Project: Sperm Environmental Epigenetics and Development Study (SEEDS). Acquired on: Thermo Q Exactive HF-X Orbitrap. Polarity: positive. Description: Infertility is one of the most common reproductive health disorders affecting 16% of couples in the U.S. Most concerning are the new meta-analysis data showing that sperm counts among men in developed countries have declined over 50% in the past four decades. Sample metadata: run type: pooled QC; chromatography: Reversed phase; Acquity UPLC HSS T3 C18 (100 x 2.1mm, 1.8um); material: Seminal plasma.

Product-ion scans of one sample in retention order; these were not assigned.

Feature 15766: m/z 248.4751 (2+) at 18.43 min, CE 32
146.975 (330), 147.990 (229), 159.065 (361), 188.022 (524), 220.443 (305), 227.451 (999), 227.952 (238), 234.029 (259), 236.459 (432), 289.916 (257)

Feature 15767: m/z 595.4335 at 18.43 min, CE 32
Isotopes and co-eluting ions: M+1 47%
211.094 (454), 302.806 (23), 595.433 (999)

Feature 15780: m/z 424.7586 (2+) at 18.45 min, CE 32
71.086 (102), 85.101 (86), 86.096 (327), 104.107 (119), 125.000 (117), 140.984 (70), 184.074 (999), 384.170 (57), 464.350 (559), 465.354 (120)

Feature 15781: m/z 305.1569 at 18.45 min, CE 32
67.935 (115), 201.866 (143), 202.873 (374), 203.880 (121), 218.868 (400), 219.875 (148), 220.884 (586), 234.899 (85), 290.963 (169), 305.158 (999)

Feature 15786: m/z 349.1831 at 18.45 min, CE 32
139.016 (9), 200.879 (42), 216.874 (39), 218.890 (33), 272.980 (43), 302.946 (45), 320.959 (62), 349.183 (999)

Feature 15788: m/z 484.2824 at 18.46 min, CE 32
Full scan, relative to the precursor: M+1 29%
95.085 (587), 137.949 (546), 155.011 (708), 287.237 (748), 302.783 (999), 455.930 (870)

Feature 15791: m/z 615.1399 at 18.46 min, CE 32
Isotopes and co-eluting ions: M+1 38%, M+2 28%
57.070 (93), 86.095 (90), 90.900 (93), 95.085 (88), 158.190 (90), 578.930 (88), 615.143 (999)

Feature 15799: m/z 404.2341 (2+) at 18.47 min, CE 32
57.070 (999), 67.054 (595), 71.086 (819), 81.070 (768), 93.070 (681), 95.085 (663), 124.016 (619), 254.969 (546), 386.168 (511), 497.229 (519)

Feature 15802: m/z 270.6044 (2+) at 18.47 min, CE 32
140.985 (390), 161.132 (357), 198.881 (482), 199.886 (583), 200.893 (999), 201.894 (438), 214.915 (938), 216.890 (729), 218.891 (744), 228.938 (653)

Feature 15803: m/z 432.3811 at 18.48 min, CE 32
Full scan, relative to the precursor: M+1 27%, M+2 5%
108.086 (10), 108.104 (6), 432.381 (999)

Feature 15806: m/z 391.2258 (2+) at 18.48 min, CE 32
71.085 (125), 82.946 (104), 84.938 (106), 144.995 (114), 149.024 (999), 167.036 (136), 282.938 (418), 293.305 (140), 300.949 (236), 376.923 (181)

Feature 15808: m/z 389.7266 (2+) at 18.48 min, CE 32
95.086 (163), 111.117 (164), 127.688 (135), 292.301 (999), 324.800 (153), 346.917 (251), 358.174 (226), 359.169 (562), 364.929 (171), 495.158 (477)

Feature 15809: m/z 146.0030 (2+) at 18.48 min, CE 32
51.940 (260), 67.935 (727), 83.930 (999), 84.938 (256), 87.044 (974), 101.940 (456), 102.949 (383), 118.943 (283), 119.951 (506), 131.952 (333)

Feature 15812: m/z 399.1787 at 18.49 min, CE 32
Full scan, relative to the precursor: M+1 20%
71.085 (11), 75.048 (9), 142.916 (9), 142.939 (147), 184.073 (10), 319.216 (22), 399.177 (999)

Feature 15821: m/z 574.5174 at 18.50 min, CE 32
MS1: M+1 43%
63.831 (33), 63.839 (13), 86.097 (7), 574.517 (999)

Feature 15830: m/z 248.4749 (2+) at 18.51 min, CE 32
146.975 (382), 159.065 (424), 188.021 (462), 220.444 (430), 227.452 (999), 227.952 (281), 229.450 (243), 234.030 (292), 236.457 (343), 289.917 (289)

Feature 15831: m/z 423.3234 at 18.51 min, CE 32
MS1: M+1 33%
80.948 (27), 113.086 (25), 203.883 (40), 218.870 (28), 383.174 (43), 391.199 (36), 423.329 (999)

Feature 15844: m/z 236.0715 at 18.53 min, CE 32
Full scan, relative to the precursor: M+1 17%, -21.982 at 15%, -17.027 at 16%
83.930 (196), 107.962 (999), 108.959 (335), 125.972 (435), 130.944 (178), 174.006 (767), 175.999 (210), 176.023 (371), 207.967 (174), 221.954 (172)

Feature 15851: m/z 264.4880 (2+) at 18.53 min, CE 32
146.975 (200), 220.444 (227), 227.452 (999), 227.952 (321), 234.459 (483), 234.961 (156), 236.457 (444), 236.957 (152), 243.465 (142), 289.918 (150)

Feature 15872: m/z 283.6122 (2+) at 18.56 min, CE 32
57.070 (999), 85.101 (416), 89.060 (839), 95.086 (441), 131.096 (446), 133.087 (457), 154.949 (466), 195.914 (562), 227.890 (932), 270.026 (660)

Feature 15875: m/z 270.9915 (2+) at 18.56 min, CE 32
110.957 (668), 198.882 (320), 200.893 (724), 201.889 (291), 214.914 (721), 216.875 (499), 217.885 (333), 218.889 (999), 224.949 (630), 242.960 (451)

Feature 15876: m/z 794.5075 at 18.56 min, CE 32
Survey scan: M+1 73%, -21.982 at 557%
86.096 (148), 124.937 (189), 125.000 (81), 167.980 (277), 184.073 (999), 185.077 (148), 185.990 (76), 226.023 (43), 751.459 (34), 794.507 (298)

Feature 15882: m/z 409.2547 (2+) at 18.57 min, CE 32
86.096 (407), 125.000 (136), 163.015 (166), 184.073 (185), 190.004 (105), 340.181 (551), 341.181 (84), 478.329 (999), 479.333 (237), 504.343 (144)

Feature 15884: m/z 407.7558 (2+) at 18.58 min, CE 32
86.096 (460), 125.000 (157), 184.074 (893), 335.166 (235), 336.184 (279), 337.183 (643), 355.193 (269), 398.768 (323), 478.330 (999), 479.332 (199)

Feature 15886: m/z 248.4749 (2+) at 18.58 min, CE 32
146.975 (310), 147.991 (353), 159.066 (544), 186.008 (244), 188.022 (597), 220.444 (462), 227.451 (999), 227.954 (275), 234.031 (292), 236.457 (567)

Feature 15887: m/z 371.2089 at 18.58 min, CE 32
170.996 (361), 174.991 (404), 185.012 (598), 189.006 (745), 202.874 (677), 203.021 (451), 304.942 (815), 310.932 (510), 322.952 (999), 339.184 (659)

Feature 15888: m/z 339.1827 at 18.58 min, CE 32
174.990 (471), 185.012 (536), 189.006 (839), 202.874 (999), 203.022 (404), 218.868 (552), 220.884 (947), 304.942 (689), 310.931 (968), 322.952 (934)

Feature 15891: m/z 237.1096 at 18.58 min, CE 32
71.049 (248), 106.944 (526), 108.959 (999), 126.970 (128), 148.973 (140), 150.990 (121), 191.020 (187), 209.034 (148), 222.955 (167), 223.064 (661)

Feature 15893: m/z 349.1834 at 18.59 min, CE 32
139.016 (11), 200.879 (62), 216.873 (43), 218.892 (42), 268.990 (10), 272.981 (55), 302.797 (9), 302.947 (56), 320.959 (87), 349.183 (999)

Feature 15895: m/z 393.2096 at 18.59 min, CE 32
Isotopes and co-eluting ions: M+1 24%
209.193 (16), 349.412 (20), 393.208 (999)

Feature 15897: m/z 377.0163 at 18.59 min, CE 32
202.872 (304), 278.940 (229), 296.952 (323), 316.961 (188), 328.401 (180), 340.401 (351), 348.409 (352), 348.910 (171), 349.408 (999), 358.411 (274)

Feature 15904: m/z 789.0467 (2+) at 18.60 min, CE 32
125.000 (114), 163.015 (142), 184.074 (259), 478.329 (624), 479.333 (107), 496.233 (187), 504.345 (999), 505.347 (211), 577.519 (215), 1072.752 (93)

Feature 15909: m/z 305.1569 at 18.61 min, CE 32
67.935 (165), 201.866 (190), 202.874 (468), 203.880 (160), 218.868 (541), 219.875 (194), 220.884 (706), 234.900 (122), 290.962 (195), 305.158 (999)

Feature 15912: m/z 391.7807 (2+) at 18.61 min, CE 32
71.086 (235), 149.024 (999), 149.061 (183), 167.034 (182), 266.983 (281), 282.937 (525), 300.947 (399), 323.244 (253), 376.927 (424), 478.330 (207)

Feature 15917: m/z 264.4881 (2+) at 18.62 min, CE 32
146.974 (183), 220.444 (233), 227.452 (999), 227.952 (346), 234.460 (493), 234.961 (203), 236.457 (462), 236.956 (146), 243.465 (147), 289.917 (155)

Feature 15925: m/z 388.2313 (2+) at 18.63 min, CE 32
57.070 (546), 69.070 (241), 71.086 (395), 85.101 (236), 95.086 (386), 215.957 (382), 216.954 (999), 271.982 (529), 272.982 (393), 577.520 (240)

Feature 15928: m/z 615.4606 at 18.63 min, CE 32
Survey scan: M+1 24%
244.141 (36), 302.802 (31), 473.319 (69), 529.394 (133), 569.455 (64), 585.445 (222), 615.459 (999)

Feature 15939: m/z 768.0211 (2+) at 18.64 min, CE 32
125.001 (39), 146.981 (77), 184.074 (999), 504.352 (31), 577.521 (110), 578.522 (48), 584.536 (113), 627.534 (204), 666.323 (74), 708.523 (190)

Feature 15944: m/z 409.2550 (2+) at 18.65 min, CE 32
86.096 (363), 125.001 (96), 163.016 (118), 184.074 (134), 190.005 (82), 340.181 (474), 358.187 (82), 419.260 (86), 478.328 (999), 479.332 (253)

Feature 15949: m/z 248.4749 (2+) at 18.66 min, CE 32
146.975 (407), 159.065 (465), 188.022 (548), 189.008 (299), 220.442 (435), 227.452 (999), 227.953 (395), 234.033 (298), 236.459 (384), 289.919 (327)

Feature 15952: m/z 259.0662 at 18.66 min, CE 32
67.935 (73), 167.019 (105), 185.030 (318), 197.031 (121), 201.867 (101), 215.040 (993), 218.868 (236), 219.876 (197), 227.048 (80), 245.051 (999)

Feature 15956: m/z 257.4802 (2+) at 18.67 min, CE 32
125.026 (371), 140.069 (237), 180.962 (876), 194.977 (475), 196.955 (764), 202.887 (500), 210.972 (999), 217.883 (384), 218.881 (394), 224.988 (287)

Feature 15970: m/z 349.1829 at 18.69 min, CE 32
139.015 (21), 200.879 (73), 214.895 (13), 216.874 (42), 218.890 (52), 232.905 (14), 272.984 (68), 302.946 (62), 320.961 (85), 349.183 (999)

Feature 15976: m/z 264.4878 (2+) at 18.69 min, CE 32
146.974 (155), 220.444 (243), 227.451 (999), 227.952 (324), 234.460 (427), 234.959 (141), 236.457 (433), 236.956 (147), 243.465 (167), 289.919 (135)

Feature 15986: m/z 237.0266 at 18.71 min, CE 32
71.049 (204), 73.047 (106), 106.944 (443), 108.959 (999), 122.975 (107), 191.020 (167), 207.067 (119), 209.034 (146), 222.956 (166), 223.063 (609)

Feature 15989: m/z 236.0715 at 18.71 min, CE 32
51.941 (205), 83.930 (184), 105.034 (176), 106.964 (211), 107.962 (999), 108.959 (306), 125.972 (386), 174.006 (937), 175.998 (269), 176.023 (405)

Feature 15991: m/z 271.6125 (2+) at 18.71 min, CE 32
110.957 (692), 200.897 (926), 201.894 (470), 214.914 (765), 216.882 (625), 217.887 (463), 218.890 (999), 224.948 (657), 228.937 (431), 242.962 (495)

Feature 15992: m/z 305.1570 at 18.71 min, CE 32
67.935 (191), 201.865 (210), 202.873 (512), 203.880 (159), 218.868 (612), 219.875 (226), 220.884 (804), 234.899 (135), 290.963 (216), 305.158 (999)

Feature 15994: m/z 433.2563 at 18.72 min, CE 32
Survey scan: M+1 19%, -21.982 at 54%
80.948 (30), 86.096 (23), 90.977 (27), 184.073 (53), 229.961 (21), 302.792 (43), 310.936 (24), 404.919 (23), 405.119 (32), 433.257 (999)

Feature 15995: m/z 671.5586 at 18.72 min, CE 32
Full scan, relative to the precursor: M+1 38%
301.216 (12), 302.216 (15), 303.228 (26), 331.258 (12), 341.303 (13), 671.560 (999)

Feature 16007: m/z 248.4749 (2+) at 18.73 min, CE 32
146.974 (343), 159.066 (425), 188.023 (478), 220.444 (399), 227.451 (999), 227.951 (428), 229.452 (260), 234.031 (225), 236.455 (385), 289.921 (224)

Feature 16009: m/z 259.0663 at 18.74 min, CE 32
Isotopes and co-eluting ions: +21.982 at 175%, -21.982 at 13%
67.935 (74), 167.019 (133), 185.030 (288), 197.029 (144), 201.866 (85), 215.040 (972), 218.868 (214), 219.876 (204), 227.050 (79), 245.051 (999)

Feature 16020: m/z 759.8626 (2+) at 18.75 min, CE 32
125.000 (47), 184.074 (999), 598.892 (79)

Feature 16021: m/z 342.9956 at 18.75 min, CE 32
57.070 (47), 80.948 (45), 218.875 (34), 240.231 (77), 276.949 (36), 283.263 (999), 284.266 (173), 294.958 (98), 312.970 (36), 329.184 (57)

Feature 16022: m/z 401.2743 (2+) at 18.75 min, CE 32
57.070 (350), 71.085 (283), 83.085 (294), 214.940 (233), 215.956 (289), 216.955 (999), 260.109 (404), 311.295 (422), 476.171 (233), 603.532 (319)

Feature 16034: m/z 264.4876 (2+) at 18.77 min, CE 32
146.974 (200), 220.444 (247), 227.452 (999), 227.952 (340), 234.459 (434), 234.960 (161), 236.457 (433), 236.957 (154), 243.465 (168), 289.919 (153)

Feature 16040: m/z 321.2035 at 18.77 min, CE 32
70.942 (189), 188.878 (490), 204.873 (474), 205.880 (190), 206.889 (990), 218.889 (180), 220.871 (248), 221.882 (205), 222.883 (652), 306.941 (999)

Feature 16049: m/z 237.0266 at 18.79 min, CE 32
71.049 (236), 73.047 (122), 94.943 (126), 106.944 (527), 108.959 (999), 150.990 (122), 191.019 (188), 209.034 (152), 222.954 (164), 223.064 (588)

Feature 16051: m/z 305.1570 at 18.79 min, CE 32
67.935 (167), 201.866 (193), 202.873 (574), 203.879 (153), 218.868 (574), 219.874 (195), 220.884 (639), 234.899 (104), 290.963 (230), 305.158 (999)

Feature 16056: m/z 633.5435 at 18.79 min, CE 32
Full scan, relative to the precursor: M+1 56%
57.070 (14), 67.054 (13), 83.085 (15), 95.086 (11), 109.101 (12), 121.103 (11), 151.823 (10), 264.269 (20), 341.307 (13), 633.544 (999)

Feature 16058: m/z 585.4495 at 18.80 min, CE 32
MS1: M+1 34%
65.046 (31), 65.054 (33), 135.117 (21), 243.132 (34), 274.809 (19), 279.265 (23), 511.379 (32), 529.388 (51), 552.454 (39), 585.450 (999)

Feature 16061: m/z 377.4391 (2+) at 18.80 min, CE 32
296.953 (194), 316.960 (142), 328.398 (175), 340.401 (344), 340.904 (157), 347.409 (139), 349.409 (999), 349.909 (547), 356.414 (288), 358.415 (301)

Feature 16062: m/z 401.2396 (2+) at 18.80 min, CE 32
71.085 (201), 95.086 (208), 129.923 (164), 172.552 (179), 216.955 (564), 220.885 (202), 311.294 (999), 312.299 (455), 365.410 (298), 365.904 (338)

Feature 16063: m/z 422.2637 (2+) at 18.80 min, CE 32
86.096 (516), 125.000 (140), 163.016 (195), 184.073 (316), 337.164 (141), 338.167 (471), 478.328 (138), 502.328 (116), 506.361 (999), 507.365 (243)

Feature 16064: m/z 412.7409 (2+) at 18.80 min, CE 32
86.096 (118), 91.054 (148), 100.112 (143), 171.005 (176), 189.016 (224), 301.142 (999), 319.195 (223), 327.202 (123), 362.163 (138), 506.366 (141)

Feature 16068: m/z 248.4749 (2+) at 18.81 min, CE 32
146.975 (411), 147.991 (294), 159.065 (561), 188.023 (588), 220.446 (448), 227.452 (999), 227.951 (463), 234.029 (285), 236.455 (387), 289.918 (246)

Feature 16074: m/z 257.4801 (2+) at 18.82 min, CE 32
125.026 (378), 180.961 (602), 194.977 (342), 196.957 (546), 202.884 (342), 210.972 (999), 217.882 (249), 218.881 (363), 219.881 (207), 224.988 (240)

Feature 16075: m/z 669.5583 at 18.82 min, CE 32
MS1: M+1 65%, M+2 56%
95.087 (36), 109.103 (36), 121.100 (36), 147.118 (49), 161.135 (59), 264.271 (45), 301.214 (506), 385.240 (27), 526.404 (25), 669.567 (999)

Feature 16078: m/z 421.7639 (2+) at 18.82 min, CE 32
86.096 (541), 125.000 (179), 163.014 (203), 184.073 (308), 189.006 (135), 335.165 (216), 337.165 (198), 338.168 (337), 506.361 (999), 507.364 (254)

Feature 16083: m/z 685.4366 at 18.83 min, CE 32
126.055 (22), 138.055 (37), 144.065 (23), 168.065 (19), 184.073 (27), 204.086 (30), 264.268 (49), 280.004 (21), 302.814 (18), 685.431 (999)

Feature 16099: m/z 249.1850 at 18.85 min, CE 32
96.938 (21), 146.974 (43), 147.992 (47), 163.039 (20), 189.008 (22), 209.875 (17), 227.952 (24), 233.153 (92), 236.957 (16), 249.186 (999)

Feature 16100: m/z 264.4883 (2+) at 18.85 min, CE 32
146.974 (213), 220.444 (198), 227.451 (999), 227.952 (338), 234.459 (492), 234.959 (163), 236.457 (481), 236.956 (160), 243.465 (174), 289.918 (160)

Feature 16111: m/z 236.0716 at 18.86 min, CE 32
51.941 (179), 105.034 (186), 106.964 (230), 107.962 (999), 108.959 (357), 125.972 (336), 174.007 (844), 175.998 (225), 176.023 (415), 221.956 (182)

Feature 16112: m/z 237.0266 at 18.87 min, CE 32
71.049 (212), 76.933 (114), 106.944 (482), 108.959 (999), 148.973 (114), 150.990 (115), 191.019 (181), 209.029 (119), 222.954 (180), 223.064 (551)

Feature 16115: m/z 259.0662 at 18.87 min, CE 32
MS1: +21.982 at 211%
167.020 (100), 185.029 (292), 197.030 (144), 201.024 (82), 201.864 (100), 215.040 (986), 218.868 (270), 219.875 (187), 227.052 (97), 245.051 (999)

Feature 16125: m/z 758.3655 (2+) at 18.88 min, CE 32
124.999 (49), 184.074 (999), 264.267 (86), 265.271 (89), 439.919 (69), 596.897 (92), 598.892 (224), 599.895 (118), 613.895 (48), 740.620 (51)

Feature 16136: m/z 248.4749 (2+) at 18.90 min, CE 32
146.974 (280), 147.990 (287), 159.065 (436), 188.022 (453), 189.007 (272), 220.445 (418), 227.452 (999), 227.951 (305), 229.448 (283), 236.458 (438)

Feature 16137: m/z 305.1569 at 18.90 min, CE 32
67.935 (190), 201.866 (221), 202.873 (513), 203.880 (161), 218.868 (583), 219.875 (215), 220.884 (792), 234.900 (137), 290.963 (228), 305.158 (999)

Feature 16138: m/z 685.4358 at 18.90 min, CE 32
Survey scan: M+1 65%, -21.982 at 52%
76.154 (33), 76.165 (12), 171.346 (11), 184.075 (13), 685.433 (999)

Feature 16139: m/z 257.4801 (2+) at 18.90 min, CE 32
80.948 (199), 125.027 (399), 180.962 (671), 194.978 (424), 196.956 (717), 202.887 (323), 210.972 (999), 217.883 (225), 218.884 (269), 224.987 (247)

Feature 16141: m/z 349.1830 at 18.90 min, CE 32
80.948 (12), 139.015 (19), 199.870 (13), 200.879 (76), 216.874 (60), 218.889 (61), 272.983 (84), 302.945 (77), 320.958 (91), 349.183 (999)

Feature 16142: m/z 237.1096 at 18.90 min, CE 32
71.049 (255), 73.047 (126), 106.944 (537), 108.959 (999), 150.991 (120), 191.019 (175), 207.066 (119), 209.033 (109), 222.953 (157), 223.064 (610)

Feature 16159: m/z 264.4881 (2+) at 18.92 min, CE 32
146.975 (194), 220.444 (241), 227.452 (999), 227.951 (313), 234.460 (456), 234.960 (154), 236.457 (489), 236.956 (168), 243.465 (187), 289.919 (148)

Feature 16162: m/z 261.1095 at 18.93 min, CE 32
67.935 (181), 84.938 (207), 102.948 (167), 133.975 (172), 202.869 (348), 217.040 (286), 218.867 (355), 219.876 (282), 220.881 (999), 247.053 (402)

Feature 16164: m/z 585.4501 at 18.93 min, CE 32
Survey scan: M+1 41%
65.046 (32), 264.270 (26), 302.790 (31), 325.258 (23), 529.386 (32), 552.447 (32), 585.450 (999)

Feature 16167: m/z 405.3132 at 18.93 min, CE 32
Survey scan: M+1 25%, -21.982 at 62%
80.949 (246), 86.097 (384), 127.081 (212), 189.009 (376), 332.178 (300), 405.311 (999)

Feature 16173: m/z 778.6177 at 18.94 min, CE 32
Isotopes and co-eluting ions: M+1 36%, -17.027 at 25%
81.059 (8), 184.074 (30), 185.079 (9), 203.054 (15), 235.978 (8), 302.786 (11), 598.559 (9), 616.561 (8), 778.617 (999)

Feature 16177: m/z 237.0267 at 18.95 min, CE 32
71.049 (232), 106.944 (523), 108.959 (999), 126.971 (122), 148.972 (105), 150.990 (122), 191.019 (181), 209.033 (154), 222.952 (171), 223.064 (477)

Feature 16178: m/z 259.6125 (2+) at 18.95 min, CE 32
185.029 (165), 197.029 (167), 201.865 (269), 215.040 (896), 216.042 (103), 218.868 (203), 219.876 (555), 227.054 (108), 245.051 (999), 246.053 (149)

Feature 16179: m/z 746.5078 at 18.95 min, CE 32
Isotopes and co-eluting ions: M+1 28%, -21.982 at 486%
86.097 (95), 124.938 (356), 125.000 (71), 167.980 (505), 182.979 (67), 184.074 (999), 185.077 (151), 185.990 (145), 226.022 (78), 746.507 (536)

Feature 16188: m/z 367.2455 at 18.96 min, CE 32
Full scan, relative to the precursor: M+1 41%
190.875 (52), 204.874 (84), 208.883 (63), 218.868 (62), 220.869 (178), 222.884 (67), 269.235 (52), 320.921 (93), 338.932 (493), 367.248 (999)

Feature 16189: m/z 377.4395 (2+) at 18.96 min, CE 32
278.943 (136), 296.956 (184), 340.402 (294), 340.905 (174), 348.909 (184), 349.408 (999), 349.910 (380), 356.418 (195), 356.915 (129), 358.416 (230)

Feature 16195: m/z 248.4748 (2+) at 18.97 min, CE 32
146.974 (303), 147.990 (267), 159.065 (402), 188.022 (583), 220.444 (384), 227.452 (999), 227.952 (307), 234.030 (260), 236.457 (312), 289.917 (243)

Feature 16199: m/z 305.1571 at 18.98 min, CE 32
67.935 (187), 201.865 (242), 202.873 (639), 203.879 (168), 218.868 (640), 219.874 (203), 220.884 (709), 234.900 (118), 290.962 (240), 305.158 (999)

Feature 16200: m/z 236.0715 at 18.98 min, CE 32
51.940 (222), 83.930 (200), 106.964 (196), 107.962 (921), 108.959 (389), 125.972 (382), 127.967 (185), 174.006 (999), 175.998 (310), 176.023 (501)

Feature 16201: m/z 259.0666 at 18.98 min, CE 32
67.935 (74), 167.018 (97), 185.030 (298), 197.030 (136), 201.025 (73), 215.040 (999), 218.868 (283), 219.874 (216), 227.054 (91), 245.051 (979)

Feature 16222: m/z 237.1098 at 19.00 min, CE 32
71.049 (213), 94.943 (121), 106.944 (497), 108.959 (999), 122.975 (116), 150.990 (126), 191.019 (149), 209.030 (124), 222.955 (176), 223.064 (518)

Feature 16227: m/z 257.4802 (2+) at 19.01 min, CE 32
125.027 (348), 180.962 (745), 194.979 (442), 196.956 (660), 202.886 (378), 210.973 (999), 217.885 (258), 218.883 (257), 219.882 (220), 224.986 (287)

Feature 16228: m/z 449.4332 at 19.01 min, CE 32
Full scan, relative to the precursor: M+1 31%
218.868 (42), 291.804 (52), 302.797 (83), 303.805 (96), 307.799 (48), 330.049 (40), 371.189 (62), 405.874 (64), 419.852 (97), 449.434 (999)

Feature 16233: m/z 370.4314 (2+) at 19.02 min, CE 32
202.874 (545), 218.868 (265), 220.885 (265), 292.919 (231), 304.942 (915), 310.933 (539), 311.295 (630), 322.952 (999), 324.949 (280), 335.392 (200)

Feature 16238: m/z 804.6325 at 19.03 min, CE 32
142.123 (41), 184.075 (69), 204.886 (14), 385.867 (18), 746.500 (40), 804.635 (999)

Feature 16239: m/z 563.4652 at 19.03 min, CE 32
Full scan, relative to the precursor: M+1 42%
57.070 (8), 69.070 (9), 83.086 (9), 97.101 (11), 140.856 (9), 140.877 (10), 216.075 (9), 285.241 (12), 313.273 (10), 563.466 (999)

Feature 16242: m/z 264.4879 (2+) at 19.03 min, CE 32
146.975 (212), 220.444 (260), 227.451 (999), 227.952 (405), 234.459 (494), 234.960 (175), 236.457 (461), 236.957 (159), 243.465 (196), 289.920 (160)

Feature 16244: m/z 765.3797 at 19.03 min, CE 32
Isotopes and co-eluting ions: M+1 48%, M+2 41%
319.994 (70), 420.099 (225), 552.194 (368), 592.227 (327), 608.256 (254), 648.288 (255), 664.319 (999), 696.315 (68), 719.371 (68), 765.378 (220)

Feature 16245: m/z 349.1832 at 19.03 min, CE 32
139.016 (18), 200.880 (64), 216.873 (49), 218.892 (51), 228.873 (12), 272.981 (59), 284.937 (14), 302.946 (63), 320.961 (91), 349.183 (999)

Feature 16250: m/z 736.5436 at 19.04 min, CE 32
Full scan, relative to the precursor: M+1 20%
74.096 (999), 184.075 (31)

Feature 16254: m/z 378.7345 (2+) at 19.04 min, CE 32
332.175 (200), 337.919 (171), 340.907 (402), 341.402 (178), 347.168 (213), 349.910 (999), 350.408 (844), 350.914 (362), 354.677 (413), 358.913 (348)

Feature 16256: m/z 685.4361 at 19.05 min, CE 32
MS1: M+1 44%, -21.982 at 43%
670.422 (6), 685.436 (999)

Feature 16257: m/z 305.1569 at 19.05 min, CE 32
67.935 (177), 201.866 (203), 202.873 (462), 203.879 (148), 218.868 (571), 219.875 (204), 220.884 (742), 234.899 (131), 290.962 (185), 305.158 (999)

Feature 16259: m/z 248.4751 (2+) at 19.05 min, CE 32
146.974 (396), 159.065 (501), 188.021 (456), 189.005 (224), 220.443 (424), 227.451 (999), 227.954 (502), 234.029 (312), 236.457 (468), 289.918 (302)

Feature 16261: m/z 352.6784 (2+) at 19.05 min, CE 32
57.070 (100), 191.143 (127), 262.049 (154), 278.080 (189), 305.944 (94), 323.955 (112), 324.647 (159), 352.679 (999), 403.204 (158), 459.267 (211)

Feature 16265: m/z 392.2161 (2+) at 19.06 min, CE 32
57.070 (100), 147.117 (104), 278.082 (48), 324.646 (46), 352.678 (999), 353.179 (711), 359.688 (55), 377.739 (83), 403.204 (71), 459.266 (73)

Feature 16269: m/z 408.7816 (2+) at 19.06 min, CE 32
86.096 (102), 184.073 (733), 293.149 (105), 352.679 (871), 353.179 (999), 353.677 (433), 360.691 (130), 399.278 (133), 399.777 (156), 459.263 (105)

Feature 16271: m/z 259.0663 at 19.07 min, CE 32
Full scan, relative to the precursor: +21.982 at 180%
167.019 (116), 183.015 (61), 185.030 (275), 197.030 (134), 201.866 (112), 215.040 (961), 218.869 (210), 219.875 (174), 227.046 (68), 245.051 (999)

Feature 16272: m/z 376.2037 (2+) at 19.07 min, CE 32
57.071 (73), 90.978 (140), 262.050 (87), 278.085 (80), 348.414 (150), 352.678 (999), 353.181 (417), 353.679 (65), 403.204 (103), 459.266 (76)

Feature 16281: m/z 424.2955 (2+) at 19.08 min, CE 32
86.097 (125), 184.073 (999), 259.002 (75), 293.152 (250), 294.159 (154), 300.160 (78), 398.775 (197), 399.277 (355), 399.776 (394), 408.782 (96)

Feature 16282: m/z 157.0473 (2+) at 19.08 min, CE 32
92.903 (417), 104.948 (320), 106.964 (128), 108.941 (136), 110.956 (131), 115.015 (98), 122.914 (188), 124.930 (999), 125.928 (123), 142.940 (217)

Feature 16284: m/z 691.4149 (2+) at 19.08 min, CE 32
479.237 (97), 535.299 (98), 552.195 (115), 592.215 (120), 647.425 (668), 648.428 (132), 664.315 (103), 691.417 (999), 704.344 (143), 720.383 (275)
